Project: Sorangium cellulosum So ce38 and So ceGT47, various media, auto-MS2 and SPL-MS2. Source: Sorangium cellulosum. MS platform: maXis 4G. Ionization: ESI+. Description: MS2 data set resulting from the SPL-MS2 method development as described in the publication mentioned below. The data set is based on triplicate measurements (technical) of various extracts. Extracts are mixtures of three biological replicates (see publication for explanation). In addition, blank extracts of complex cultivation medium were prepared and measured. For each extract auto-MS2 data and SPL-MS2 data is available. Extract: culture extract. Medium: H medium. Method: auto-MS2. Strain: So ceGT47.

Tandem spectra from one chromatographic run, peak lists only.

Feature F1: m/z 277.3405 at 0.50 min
LARGE (>25%) | 239.106, 261.076
SMALL (<25%) | 243.063, 259.042, 262.075

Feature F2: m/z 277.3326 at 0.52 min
LARGE (>25%) | 239.105, 261.087

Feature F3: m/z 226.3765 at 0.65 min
LARGE (>25%) | 209.129
SMALL (<25%) | 154.075, 181.134, 210.132

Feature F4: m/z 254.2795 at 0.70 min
LARGE (>25%) | 167.119, 194.129, 195.114
SMALL (<25%) | 166.134, 168.122, 196.117, 220.107, 237.135

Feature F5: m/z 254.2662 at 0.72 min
LARGE (>25%) | 167.119, 194.129, 195.114
SMALL (<25%) | 166.134, 168.121, 196.116, 220.109, 237.135

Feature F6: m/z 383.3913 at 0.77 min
LARGE (>25%) | 175.119, 181.098, 209.092, 255.146, 341.180, 366.177
SMALL (<25%) | 158.092, 185.093, 191.079, 210.100, 252.098, 269.123, 295.179, 323.172, 348.167, 349.145, 367.181

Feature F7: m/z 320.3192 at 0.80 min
LARGE (>25%) | 233.128, 261.123
SMALL (<25%) | 188.108, 216.102, 232.142, 234.132, 254.162, 255.162, 260.139, 262.126, 275.151, 303.147

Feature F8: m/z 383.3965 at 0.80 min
LARGE (>25%) | 181.098, 209.092, 255.144, 323.166, 341.181, 366.175
SMALL (<25%) | 175.119, 182.099, 208.110, 252.098, 261.122

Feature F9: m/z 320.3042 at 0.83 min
LARGE (>25%) | 233.128, 254.161, 261.123
SMALL (<25%) | 188.106, 216.102, 217.104, 260.139, 262.126, 303.145

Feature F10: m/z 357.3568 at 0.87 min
LARGE (>25%) | 183.114, 254.161
SMALL (<25%) | 181.096, 184.117, 209.096, 211.108, 213.127, 228.168, 240.134, 246.182, 256.165, 340.186

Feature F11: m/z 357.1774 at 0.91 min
LARGE (>25%) | 147.114, 183.113, 246.182
SMALL (<25%) | 181.097, 184.116, 209.091, 211.106, 213.126, 228.170, 244.129, 254.159, 256.164, 329.219, 340.185

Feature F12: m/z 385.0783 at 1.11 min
LARGE (>25%) | 183.114, 268.141, 368.195, 383.204
SMALL (<25%) | 158.093, 175.120, 209.093, 211.107, 240.145, 257.161, 269.138, 286.152, 326.171, 343.197

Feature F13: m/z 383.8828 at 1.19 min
LARGE (>25%) | 209.093, 240.144, 251.114, 255.145, 268.141, 286.150
SMALL (<25%) | 181.097, 226.119, 269.144, 287.151, 323.171, 324.154, 349.153, 366.169

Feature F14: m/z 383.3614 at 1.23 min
LARGE (>25%) | 209.093, 240.146, 251.114, 268.140, 286.151
SMALL (<25%) | 181.096, 223.121, 226.119, 227.104, 241.118, 241.147, 255.146, 269.144, 306.164, 324.155, 349.147

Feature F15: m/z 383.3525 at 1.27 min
LARGE (>25%) | 209.093, 240.146, 268.140, 269.142, 286.151
SMALL (<25%) | 181.099, 206.093, 226.118, 241.147, 251.114, 255.145, 287.154, 323.175, 324.156, 349.149

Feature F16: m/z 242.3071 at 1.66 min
LARGE (>25%) | 197.165, 225.160
SMALL (<25%) | 152.145, 169.098, 170.105, 180.137, 198.169, 226.164

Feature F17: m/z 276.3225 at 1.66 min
LARGE (>25%) | 175.087, 231.149, 259.145
SMALL (<25%) | 176.091, 186.129, 203.082, 204.090, 213.139, 214.123, 225.160, 232.152, 260.147

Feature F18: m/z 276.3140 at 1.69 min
LARGE (>25%) | 175.087, 231.149, 259.144
SMALL (<25%) | 176.091, 186.129, 203.082, 204.090, 214.123, 215.125, 232.152, 242.187, 243.190, 260.147

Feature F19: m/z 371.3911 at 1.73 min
LARGE (>25%) | 197.129
SMALL (<25%) | 147.114, 198.132, 207.116, 213.122, 225.125, 258.146, 260.197, 261.204, 270.180, 310.162, 343.236, 353.220, 354.197

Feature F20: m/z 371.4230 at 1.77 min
LARGE (>25%) | 197.129
SMALL (<25%) | 147.114, 169.135, 198.133, 213.124, 225.123, 242.186, 260.197, 270.182, 327.211, 343.233, 353.218

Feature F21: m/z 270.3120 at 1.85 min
LARGE (>25%) | 183.150, 211.145
SMALL (<25%) | 166.123, 184.153, 212.147, 225.172, 253.166

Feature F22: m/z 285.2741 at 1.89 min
LARGE (>25%) | 212.118, 257.140
SMALL (<25%) | 166.062, 187.086, 194.077, 195.092, 213.122, 224.120, 239.129, 240.112, 258.144, 267.124, 268.108, 269.113, 270.193, 271.196

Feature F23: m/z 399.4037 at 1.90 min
LARGE (>25%) | 175.120, 197.129
SMALL (<25%) | 158.093, 198.133, 225.123, 253.166, 269.125, 271.177, 272.180, 285.136, 298.188, 311.208, 339.203, 340.186, 357.212, 381.225, 382.207, 383.213

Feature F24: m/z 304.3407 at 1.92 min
LARGE (>25%) | 217.134, 245.129
SMALL (<25%) | 175.087, 200.107, 218.137, 246.132, 287.150

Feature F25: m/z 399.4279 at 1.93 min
LARGE (>25%) | 175.120, 197.129, 245.128
SMALL (<25%) | 158.093, 198.132, 217.132, 225.124, 269.126, 271.175, 287.149, 304.175, 311.205, 339.200, 340.187, 357.211, 358.215, 381.224, 382.207

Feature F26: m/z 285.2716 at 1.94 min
LARGE (>25%) | 212.119, 257.140, 268.108
SMALL (<25%) | 166.063, 187.085, 195.094, 213.120, 224.117, 240.113, 244.169, 258.143, 267.121, 269.112

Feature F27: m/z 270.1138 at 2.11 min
LARGE (>25%) | 183.149, 211.145
SMALL (<25%) | 166.123, 209.129, 210.161, 212.147, 253.168

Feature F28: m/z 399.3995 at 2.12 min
LARGE (>25%) | 175.119, 197.128, 271.176, 382.208
SMALL (<25%) | 158.093, 176.122, 185.104, 198.132, 211.141, 225.124, 229.156, 240.137, 269.123, 281.160, 311.208, 339.203, 357.213, 358.217

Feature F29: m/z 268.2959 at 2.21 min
LARGE (>25%) | 209.129, 226.156
SMALL (<25%) | 181.133, 210.132

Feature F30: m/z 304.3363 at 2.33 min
LARGE (>25%) | 217.134, 245.129
SMALL (<25%) | 175.087, 200.107, 218.138, 244.147, 246.132, 287.151, 288.152

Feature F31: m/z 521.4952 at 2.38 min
LARGE (>25%) | 245.092, 261.123
SMALL (<25%) | 197.129, 203.082, 233.128, 243.135, 246.095, 262.122, 263.129, 279.097, 519.225

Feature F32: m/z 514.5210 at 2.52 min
LARGE (>25%) | 255.145
SMALL (<25%) | 167.082, 175.120, 212.140, 215.086, 230.150, 256.148, 272.172, 273.174, 472.222

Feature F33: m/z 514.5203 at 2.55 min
LARGE (>25%) | 255.145
SMALL (<25%) | 167.082, 175.119, 212.140, 213.123, 215.085, 230.150, 256.148, 272.171

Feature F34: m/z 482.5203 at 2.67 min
LARGE (>25%) | 270.145
SMALL (<25%) | 173.093, 174.096, 185.165, 213.162, 271.147, 284.160

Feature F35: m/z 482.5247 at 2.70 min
LARGE (>25%) | 270.145
SMALL (<25%) | 173.093, 174.095, 185.166, 271.149

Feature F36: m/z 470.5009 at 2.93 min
LARGE (>25%) | 197.129, 246.181, 260.197, 296.197, 413.712, 423.748
SMALL (<25%) | 147.114, 183.114, 225.123, 244.166, 245.114, 261.202, 302.180, 324.192, 341.179, 343.695, 414.177, 468.224

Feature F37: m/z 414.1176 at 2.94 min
LARGE (>25%) | 221.104, 249.099, 400.265
SMALL (<25%) | 159.091, 169.133, 171.114, 175.120, 176.082, 197.128, 222.106, 250.098, 272.171, 286.186, 303.144, 303.216, 314.207, 365.194, 401.269

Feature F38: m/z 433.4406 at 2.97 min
LARGE (>25%) | 286.151
SMALL (<25%) | 166.087, 181.097, 206.093, 209.093, 210.096, 223.118, 226.118, 227.103, 240.145, 251.114, 268.141, 269.124, 269.142, 287.154, 305.161, 374.171

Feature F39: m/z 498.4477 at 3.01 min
LARGE (>25%) | 175.119, 197.129, 257.161, 496.286
SMALL (<25%) | 158.093, 198.131, 225.123, 255.145, 258.164, 271.176, 274.187, 296.196, 324.192, 456.280, 480.292, 481.279

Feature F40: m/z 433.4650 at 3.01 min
LARGE (>25%) | 286.150
SMALL (<25%) | 166.088, 181.098, 209.093, 223.119, 226.118, 227.102, 240.146, 241.148, 251.114, 268.141, 269.127, 287.152, 305.161, 373.182

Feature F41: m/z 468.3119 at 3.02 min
LARGE (>25%) | 244.166
SMALL (<25%) | 183.112, 197.128, 211.144, 213.122, 226.156, 245.168, 260.197, 322.175, 367.233, 433.217

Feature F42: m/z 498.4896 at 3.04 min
LARGE (>25%) | 175.120, 197.129, 257.161
SMALL (<25%) | 158.093, 176.122, 225.123, 244.094, 255.146, 258.164, 271.175, 274.188, 292.166, 296.197, 324.193, 325.192, 370.246, 456.281, 496.285

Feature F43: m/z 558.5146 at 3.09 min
LARGE (>25%) | 169.134, 197.129, 244.130, 245.077, 314.207, 342.129
SMALL (<25%) | 215.139, 217.083, 217.155, 227.105, 253.132, 269.123, 279.132, 310.176, 315.211, 318.200, 324.120, 343.199

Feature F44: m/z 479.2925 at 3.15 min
LARGE (>25%) | 183.150, 211.145, 269.114
SMALL (<25%) | 184.153, 212.147, 213.126, 235.120, 240.140, 249.159, 253.130, 270.114, 270.147, 277.154, 374.209, 382.199, 402.245, 435.221, 459.233

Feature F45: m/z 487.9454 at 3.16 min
LARGE (>25%) | 197.128, 229.155, 237.135, 244.128, 254.160, 268.165, 366.218, 367.210, 423.750, 424.251, 478.275, 479.267
SMALL (<25%) | 212.141, 240.169, 358.694, 366.719, 424.752, 465.768

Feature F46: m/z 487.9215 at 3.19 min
LARGE (>25%) | 197.128, 237.135, 244.129, 254.162, 268.167, 358.696, 367.208, 367.709, 368.209, 371.190, 423.749, 424.251, 479.267, 479.768
SMALL (<25%) | 444.229, 465.271, 465.768, 478.275

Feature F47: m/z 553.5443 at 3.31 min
LARGE (>25%) | 244.129
SMALL (<25%) | 169.133, 197.129, 245.132, 270.145, 310.213, 357.211, 407.263, 454.266

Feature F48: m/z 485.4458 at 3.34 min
LARGE (>25%) | 197.129, 243.134
SMALL (<25%) | 198.132, 225.124, 244.137

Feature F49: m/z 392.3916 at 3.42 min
LARGE (>25%) | 183.150
SMALL (<25%) | 182.082, 184.152, 211.145, 295.165

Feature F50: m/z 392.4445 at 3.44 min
LARGE (>25%) | 183.150, 295.165
SMALL (<25%) | 182.082, 184.153, 211.144, 212.148, 296.168, 304.172, 361.681, 367.961, 370.689, 383.706, 387.224

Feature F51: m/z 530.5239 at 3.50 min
LARGE (>25%) | 255.146
SMALL (<25%) | 158.093, 175.119, 211.144, 212.139, 230.151, 231.113, 256.148, 270.146, 272.170, 488.248

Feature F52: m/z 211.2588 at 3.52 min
LARGE (>25%) | 154.075, 183.150, 194.118
SMALL (<25%) | 155.156, 166.125, 184.153, 193.130

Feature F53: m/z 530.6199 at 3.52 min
LARGE (>25%) | 255.146
SMALL (<25%) | 185.093, 211.145, 230.149, 231.113, 232.115, 244.127, 245.130, 256.148, 261.122, 263.137, 270.145, 271.152, 272.173, 273.174, 304.148, 488.246, 528.257

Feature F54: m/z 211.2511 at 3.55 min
LARGE (>25%) | 154.075, 183.150
SMALL (<25%) | 153.067, 155.080, 155.154, 184.152, 194.118, 209.128

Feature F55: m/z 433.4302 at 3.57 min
LARGE (>25%) | 173.093, 233.166
SMALL (<25%) | 166.060, 174.095, 211.145, 213.126, 217.132, 234.168, 235.169, 245.131, 261.161, 263.139, 284.100, 295.148, 320.161, 321.160

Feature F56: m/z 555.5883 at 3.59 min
LARGE (>25%) | 244.130
SMALL (<25%) | 185.166, 197.129, 213.160, 214.164, 227.103, 245.133, 343.198, 344.199

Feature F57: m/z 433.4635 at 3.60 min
LARGE (>25%) | 173.093, 233.165
SMALL (<25%) | 174.095, 211.144, 217.134, 234.169, 244.129, 245.129, 249.100, 261.159, 262.164, 263.138, 320.160, 321.163

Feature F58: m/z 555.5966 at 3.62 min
LARGE (>25%) | 244.129, 329.183
SMALL (<25%) | 169.134, 197.130, 213.123, 213.159, 227.103, 227.175, 232.129, 245.133, 270.144, 271.147, 300.193, 312.156, 330.184, 332.683, 343.197, 433.246

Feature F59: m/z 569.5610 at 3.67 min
LARGE (>25%) | 255.145
SMALL (<25%) | 175.119, 211.144, 212.140, 230.151, 256.148, 264.055, 270.124, 270.145, 272.172, 298.118, 310.062, 327.165, 343.206, 356.066, 359.697, 490.277, 527.260

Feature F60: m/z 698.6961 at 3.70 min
LARGE (>25%) | 255.146, 458.250
SMALL (<25%) | 159.092, 175.119, 212.139, 230.150, 256.148, 272.171, 424.196, 427.161, 441.223, 459.254, 569.280, 656.303

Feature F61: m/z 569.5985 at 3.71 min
LARGE (>25%) | 255.145
SMALL (<25%) | 175.119, 212.139, 213.122, 230.150, 237.134, 256.149, 270.123, 271.126, 272.172, 298.118, 327.167, 527.261

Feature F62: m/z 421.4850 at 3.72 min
LARGE (>25%) | 211.145
SMALL (<25%) | 212.147

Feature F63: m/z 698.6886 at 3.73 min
LARGE (>25%) | 255.146, 458.250
SMALL (<25%) | 159.092, 175.120, 187.087, 212.140, 230.151, 256.148, 272.171, 399.167, 424.197, 438.268, 441.224, 459.255, 569.280, 696.370

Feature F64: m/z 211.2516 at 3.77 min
LARGE (>25%) | 154.075, 183.149, 194.118
SMALL (<25%) | 155.156, 167.154, 184.154, 209.129

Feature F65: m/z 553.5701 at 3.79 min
LARGE (>25%) | 231.113, 277.118, 277.155
SMALL (<25%) | 166.087, 197.130, 209.093, 211.145, 212.148, 232.115, 244.128, 249.159, 259.108, 270.144, 278.122, 278.156, 322.149, 489.260, 551.287

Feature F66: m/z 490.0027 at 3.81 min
LARGE (>25%) | 201.124, 211.144, 217.134, 223.108, 245.130, 261.144, 277.153, 320.160
SMALL (<25%) | 173.093, 212.148, 229.119, 249.161, 277.119, 278.158, 279.133, 279.168, 291.171, 321.164

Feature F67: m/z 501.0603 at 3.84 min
LARGE (>25%) | 197.128, 211.144, 217.134, 226.118, 244.128, 245.128, 262.118, 271.176, 288.202, 323.688, 324.189, 337.150, 355.161, 359.172, 385.219, 387.733, 402.244, 452.213

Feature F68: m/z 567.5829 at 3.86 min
LARGE (>25%) | 211.144, 244.129
SMALL (<25%) | 169.135, 183.150, 212.148, 245.132, 255.146, 270.144, 324.226, 325.151, 341.181, 357.212, 421.278, 454.262

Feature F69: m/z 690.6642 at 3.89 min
LARGE (>25%) | 253.130, 301.151, 348.168, 365.195, 443.237, 445.219, 530.310, 547.333, 688.342

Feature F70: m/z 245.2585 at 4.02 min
LARGE (>25%) | 154.074, 172.113, 217.133
SMALL (<25%) | 153.066, 155.078, 173.114, 189.140, 197.128, 200.109, 218.137, 228.102

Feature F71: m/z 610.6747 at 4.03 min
LARGE (>25%) | 235.119, 253.130
SMALL (<25%) | 156.078, 199.146, 201.123, 207.126, 231.116, 236.125, 245.129, 249.100, 254.133, 270.144, 330.178, 352.197, 358.173, 359.186, 455.231, 492.259

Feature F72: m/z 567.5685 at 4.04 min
LARGE (>25%) | 244.130
SMALL (<25%) | 197.165, 201.123, 213.128, 225.158, 227.103, 245.131, 253.119, 314.205, 343.196

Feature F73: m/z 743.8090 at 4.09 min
LARGE (>25%) | 209.140, 237.134, 336.204, 445.181, 462.209, 463.205, 479.233, 501.281, 518.307, 550.309, 560.274, 561.276, 562.277, 578.301, 596.316, 741.369
SMALL (<25%) | 533.279, 597.313

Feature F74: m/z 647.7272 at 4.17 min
LARGE (>25%) | 233.166, 241.081, 260.197, 360.155, 388.149, 407.265
SMALL (<25%) | 242.186, 261.159, 261.202, 270.146, 361.157, 389.154, 408.265, 468.252, 473.240, 474.238, 501.230, 503.237
